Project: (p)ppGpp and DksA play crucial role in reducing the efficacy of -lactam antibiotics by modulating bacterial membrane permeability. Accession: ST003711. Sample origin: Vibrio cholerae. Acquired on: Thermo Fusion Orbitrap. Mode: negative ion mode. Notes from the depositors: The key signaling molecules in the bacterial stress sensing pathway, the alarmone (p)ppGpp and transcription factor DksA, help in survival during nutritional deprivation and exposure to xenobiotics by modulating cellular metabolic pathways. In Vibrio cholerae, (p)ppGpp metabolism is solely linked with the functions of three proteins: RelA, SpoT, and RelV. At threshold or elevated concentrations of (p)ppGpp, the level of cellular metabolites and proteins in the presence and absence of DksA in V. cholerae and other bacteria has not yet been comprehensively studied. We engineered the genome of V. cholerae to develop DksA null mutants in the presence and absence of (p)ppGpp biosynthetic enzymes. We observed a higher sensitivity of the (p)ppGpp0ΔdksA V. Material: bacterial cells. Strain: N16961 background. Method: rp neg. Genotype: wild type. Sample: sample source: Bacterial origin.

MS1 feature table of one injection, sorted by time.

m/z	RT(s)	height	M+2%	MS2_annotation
82.972	42	1.1e6	-
204.004	42	9.8e5	34
132.946	42	7.9e5	-
266.005	42	7.8e5	-
194.947	42	6.8e5	-
229.012	42	5.3e5	-
168.991	42	4.2e5	-	C3H6O6P-
318.060	42	3.3e5	-	C8H17NO10P-
176.936	42	3.3e5	-
160.842	42	2.8e5	109
134.943	42	2.7e5	-
78.959	42	2.4e5	-
357.000	42	2.4e5	-
268.983	42	2.2e5	-
193.816	42	2.0e5	-
259.808	42	1.4e5	-
257.811	42	1.3e5	-
198.808	42	9.0e4	-
219.979	42	8.7e4	-
266.968	42	7.6e4	-
326.989	42	6.0e4	-
168.028	42	5.8e4	-
261.805	42	4.8e4	-
203.799	42	3.7e4	-
146.046	44	2.0e7	1	C5H8NO4-
195.811	44	3.4e6	-
199.805	44	2.1e6	22
244.023	44	1.5e6	-	C5H11NO8P-
128.035	44	1.4e6	-
215.033	44	8.8e5	33
102.056	44	6.4e5	-
245.043	44	5.1e5	-
315.081	44	4.3e5	-
237.062	44	2.5e5	-
300.049	44	2.2e5	-
184.986	44	1.2e5	-
196.811	44	7.3e4	-
221.834	44	5.2e4	-
213.017	46	2.5e5	-	C5H10O7P-
565.048	46	1.4e5	-	Uridine diphosphate glucose, C15H24N2O17P2 [M-H]-
126.905	46	7.4e4	-
179.056	46	6.8e4	-
385.066	46	3.4e4	-
377.086	47	1.0e6	-
606.075	47	5.8e5	5
379.083	47	3.2e5	-
256.060	47	3.0e5	35
177.040	47	2.7e5	-	2-keto-3-deoxy-d-gluconic acid, C6H10O6 [M-H]-
233.078	47	2.5e5	-
173.057	47	1.8e5	-
439.086	47	1.4e5	-
215.869	47	7.3e4	-
402.011	47	7.2e4	-
161.045	47	3.7e4	-
558.065	49	1.5e6	4	C15H22N5O14P2-
322.045	49	1.2e6	2
387.115	49	5.9e5	-
549.168	49	3.5e5	-
160.061	49	3.4e5	-
205.840	49	2.5e5	102
426.022	49	2.4e5	-
711.220	49	2.1e5	7
341.109	49	1.4e5	-
425.081	49	1.0e5	-
266.088	49	8.9e4	-
187.109	49	7.9e4	-
231.099	49	7.9e4	-
209.834	49	7.6e4	-
105.019	49	7.4e4	-
201.088	49	5.4e4	-
203.082	49	5.1e4	-
404.105	49	4.8e4	-
420.022	49	4.5e4	-
574.060	49	4.3e4	-
687.107	49	4.3e4	-
220.083	49	3.5e4	-
323.029	51	2.1e6	-
116.928	51	4.9e5	-
245.114	51	1.7e5	-
618.086	51	1.4e5	-	C17H26N5O16P2-
225.897	51	9.1e4	-
580.047	51	5.3e4	-
247.094	51	5.2e4	-
117.929	51	4.9e4	-
665.215	51	4.8e4	-
217.866	51	4.7e4	-
275.089	51	4.2e4	-
217.083	51	3.9e4	-
161.850	51	3.4e4	-
155.010	53	4.4e5	-	C5H3N2O4-
257.819	53	2.8e5	-
111.020	53	2.5e5	-
87.009	53	1.4e5	-
259.816	53	9.3e4	-
102.957	53	6.2e4	-
178.978	53	5.0e4	-
180.900	53	4.4e4	-
255.822	54	2.7e5	-
338.989	54	2.5e5	3	C6H13O12P2-
257.879	54	1.1e5	-
221.903	54	7.9e4	-
289.018	54	7.2e4	-
259.876	54	6.9e4	-
190.973	54	6.5e4	-
219.845	56	4.6e4	-
221.843	56	3.5e4	-
133.014	58	3.4e6	1	C4H5O5-
115.004	58	2.7e5	-
231.932	58	1.5e5	-
201.002	58	6.1e4	-
232.939	58	5.1e4	-
217.992	58	5.0e4	-
457.050	60	4.2e4	-
301.018	60	3.8e4	-
187.942	60	3.6e4	-
391.016	62	4.6e4	-
112.985	63	1.8e6	-
460.205	63	4.5e4	-
68.996	63	4.1e4	-
245.114	65	1.0e5	-	C10H17N2O5-
132.868	65	4.4e4	-
146.923	65	4.0e4	-
145.014	67	1.5e6	1	Alpha-ketoglutaric acid, C5H6O5 [M-H]-
101.024	67	4.1e5	-
166.996	67	7.9e4	-
289.937	67	4.4e4	-
482.102	67	4.2e4	-
213.002	67	4.2e4	-
146.082	69	6.7e4	-
492.078	69	6.4e4	-	C15H19N5O12P-
192.929	69	5.6e4	-
267.018	69	4.3e4	-
134.047	69	3.8e4	-
306.050	69	3.6e4	-
346.056	70	3.6e6	1
150.042	70	1.0e5	-	C5H4N5O-
347.053	70	6.2e4	-
444.973	70	5.5e4	-
693.119	70	5.4e4	-	C20H27N10O14P2-
347.040	70	3.3e4	-
362.051	72	7.6e5	2
414.043	72	2.1e5	2	C11H14N5NaO9P-
267.072	72	8.7e4	-	C9H15O9-
215.067	72	6.3e4	-
233.947	76	9.5e4	-
89.024	77	1.2e6	-
157.012	77	1.7e5	-
174.002	77	5.1e4	-
213.889	77	4.1e4	-
146.983	77	3.9e4	-
188.949	77	3.5e4	-
96.960	79	1.2e5	-
678.096	83	7.4e4	7	C20H30N3O19P2-
129.019	83	5.3e4	-
122.025	85	6.4e5	-
190.012	85	1.4e5	-	C7H5NNaO4-
207.002	85	8.9e4	-
147.030	86	2.4e5	-
192.929	86	5.2e4	-
384.033	88	3.4e4	-
96.960	92	1.1e5	-
145.931	93	1.5e5	-
239.903	93	6.5e4	-
252.916	93	3.9e4	-
156.030	93	3.3e4	-
235.926	95	5.3e5	-
233.931	95	3.8e4	-
191.020	97	3.3e5	2
207.931	97	2.4e5	-
267.072	97	6.5e4	-
132.868	97	5.8e4	-
146.923	97	4.1e4	-
289.937	97	3.7e4	-
134.865	97	3.4e4	-
217.866	99	4.9e4	-
243.899	99	3.8e4	-
93.008	102	5.2e4	-
352.854	102	3.5e4	-
135.031	104	4.9e5	-	C5H3N4O-
265.851	104	4.4e4	-
215.869	106	7.5e4	-
128.035	108	2.6e5	-
192.929	109	5.1e4	-
285.909	111	5.9e4	-
115.004	116	6.8e5	1
182.991	116	7.2e4	-
71.014	116	5.4e4	-
199.981	116	3.3e4	-
75.009	120	2.5e5	-
93.008	122	4.7e4	-
246.017	123	4.9e5	-	C8H9NO6P-
158.978	123	4.7e4	-
303.914	123	3.6e4	-
330.061	127	1.4e5	-	Deoxyadenosine monophosphate, C10H14N5O6P [M-H]-
99.009	131	4.4e4	-
117.019	132	1.9e6	1
73.029	132	1.4e5	-
185.007	132	9.0e4	-
261.942	132	7.6e4	-
201.997	132	6.1e4	-
206.989	132	4.5e4	-
216.944	132	3.5e4	-
257.028	132	3.5e4	-
214.880	134	5.7e4	-
197.808	134	4.5e4	-
204.034	134	4.0e4	-
195.811	134	3.7e4	-
145.050	136	4.6e4	-
192.929	146	3.7e4	-
178.978	148	1.1e5	-
243.062	148	5.2e4	-
289.068	148	4.8e4	-
101.024	148	4.0e4	-
132.868	155	5.4e4	-
93.008	155	5.3e4	-
229.035	155	4.3e4	-
134.047	155	3.5e4	-
102.957	159	4.4e4	-
171.030	161	3.4e4	-
127.040	162	4.5e4	-
101.024	164	3.9e4	-
102.957	168	4.1e4	-
119.947	168	3.3e4	-
158.978	175	5.2e4	-
321.049	178	8.9e4	-	Thymidine 5'-monophosphate, C10H15N2O8P [M-H]-
133.050	178	7.7e4	-
101.024	178	3.9e4	-
611.145	185	8.9e4	9
192.929	185	3.5e4	-
122.025	192	5.5e4	-
82.972	192	4.0e4	-
207.837	198	5.4e4	-
132.868	200	5.2e4	-
93.008	201	5.4e4	-
101.024	201	3.3e4	-
145.050	205	7.5e4	-
82.972	207	4.0e4	-
101.024	207	3.7e4	-
205.840	208	5.7e4	-
282.085	212	5.0e4	-	C10H12N5O5-
96.969	214	4.9e4	-
188.056	215	3.5e4	-
219.845	217	4.6e4	-
678.096	221	4.7e4	-	C20H30N3O19P2-
298.070	221	3.6e4	-	C9H17NO8P-
119.947	221	3.5e4	-
93.008	223	5.0e4	-
117.019	224	3.9e4	-
145.051	226	5.5e5	-
213.038	226	6.6e4	-	C7H10NaO6-
122.025	228	5.1e4	-
115.040	230	3.5e5	-
312.095	230	2.5e5	-
329.085	230	6.2e4	-
93.008	230	4.7e4	-
134.047	230	4.0e4	-
147.066	233	2.8e5	-
524.627	233	5.0e4	-
245.114	233	4.5e4	-
267.074	235	2.0e6	-
335.061	235	1.7e5	-
330.069	235	8.4e4	-
217.119	235	3.4e4	-
282.085	237	8.5e5	-
350.072	237	1.0e5	-
328.090	237	8.1e4	-	C11H14N5O7-
318.061	237	4.5e4	-
345.080	237	4.1e4	-
93.008	238	5.6e4	-
131.035	240	5.7e4	-
373.100	244	5.6e4	-
190.928	246	1.9e5	-
203.056	246	8.1e4	-	C8H11O6-
478.114	246	3.6e4	-
132.868	247	4.9e4	-
374.087	247	4.5e4	-
146.938	253	1.1e5	-
127.040	253	6.2e4	-
462.067	254	1.5e5	-	C14H18N5O11P [M-H]-
588.656	254	3.6e4	-
119.947	256	4.0e4	-
167.035	256	3.6e4	-
261.055	258	2.5e5	-	C9H13N2O5S-
283.069	258	5.8e4	-
283.037	258	4.5e4	-
595.664	260	1.4e6	-
606.655	260	1.4e5	-
622.119	260	1.0e5	-
82.972	260	4.0e4	-
617.646	260	3.8e4	-
274.093	263	1.2e6	-	C11H16NO7-
260.078	263	1.4e5	-	C10H14NO7-
342.081	263	9.2e4	-	C12H17NNaO9-
316.152	263	6.5e4	-
93.008	263	5.6e4	-
337.089	263	4.3e4	-
242.067	263	3.6e4	-
119.947	269	5.2e4	-
96.969	270	3.8e4	-
477.173	272	2.4e5	-
102.957	274	6.1e4	-
287.089	274	4.3e4	-
131.035	274	4.1e4	-
165.032	279	5.4e4	-
132.868	283	5.0e4	-
134.047	283	3.8e4	-
206.973	286	9.7e4	-
96.960	288	4.4e4	-
119.947	290	5.1e4	-
93.008	292	5.6e4	-
218.103	295	4.7e5	-	pantothenic acid, C9H17NO5 [M-H]-
185.046	297	9.9e5	-	C8H9O5-
141.056	297	6.6e5	-	C7H9O3-
97.066	297	4.2e5	-
207.027	297	2.6e5	-
187.861	297	1.6e5	66
160.842	297	1.5e5	102
275.015	297	7.3e4	-
164.836	297	4.5e4	-
214.880	297	4.2e4	-
122.025	299	5.0e4	-
96.960	304	3.6e4	-
324.095	307	1.2e6	-	C12H14N5O6-
392.083	307	1.4e5	-	C13H15N5NaO8-
387.091	307	6.9e4	-
370.101	307	6.3e4	-	C13H16N5O8-
360.072	307	6.0e4	-	C12H15ClN5O6-
256.955	309	6.0e4	-
309.084	311	7.1e5	-
149.028	311	2.7e5	-
377.072	311	6.4e4	-	C13H14N4NaO8-
117.056	318	3.9e4	-
145.051	320	9.8e4	-	C6H9O4-
82.972	323	3.9e4	-
93.008	325	5.7e4	-
132.868	325	4.5e4	-
122.025	329	4.6e4	-
547.064	334	5.4e4	-
132.868	334	4.2e4	-
101.024	334	3.9e4	-
119.947	336	5.7e4	-
128.017	336	5.1e4	-
229.029	339	4.0e4	-
119.947	341	5.8e4	-
101.024	343	3.6e4	-
93.008	346	5.6e4	-
129.056	352	3.5e5	-
122.025	352	4.6e4	-
115.921	355	4.0e4	-
132.868	357	3.8e4	-
119.947	362	5.9e4	-
784.150	364	1.7e5	8
183.066	364	9.8e4	-	C9H11O4-
344.183	368	3.6e5	-	C15H26N3O6-
366.165	368	4.2e4	-
189.858	371	4.5e4	-
129.056	373	4.5e5	-
132.868	373	3.9e4	-
122.025	377	4.7e4	-
165.019	377	4.1e4	-
132.868	382	3.4e4	-
122.025	384	4.4e4	-
258.916	384	3.7e4	-
93.008	386	5.5e4	-
119.947	387	6.2e4	-
132.868	389	3.7e4	-
121.029	391	4.6e4	-
134.047	391	3.4e4	-
455.098	396	3.2e5	-	flavin mononucleotide, C17H21N4O9P [M-H]-
145.931	400	4.8e4	-
93.008	403	6.0e4	-
243.172	403	4.5e4	-
115.921	403	3.9e4	-
159.066	405	3.4e4	-
122.025	409	4.3e4	-
92.007	412	1.4e5	-
221.947	414	6.4e4	-
134.047	416	3.5e4	-
145.931	417	4.7e4	-
421.137	428	6.7e4	-
358.199	433	5.7e5	-	C16H28N3O6-
380.180	433	5.8e4	-
93.008	433	5.2e4	-
131.071	437	7.0e4	-
162.839	444	6.7e4	-
93.008	446	5.6e4	-
102.957	447	7.5e4	-
186.114	447	3.4e4	-
122.025	449	4.4e4	-
165.056	453	4.3e4	-
146.966	456	1.2e6	-
182.989	463	3.9e4	-
173.082	467	1.5e5	-
372.214	471	3.3e4	-
244.986	472	1.1e5	-
180.989	472	6.6e4	-
171.066	474	7.0e4	-
609.183	478	4.6e4	-
93.008	483	5.4e4	-
326.904	485	3.3e4	-
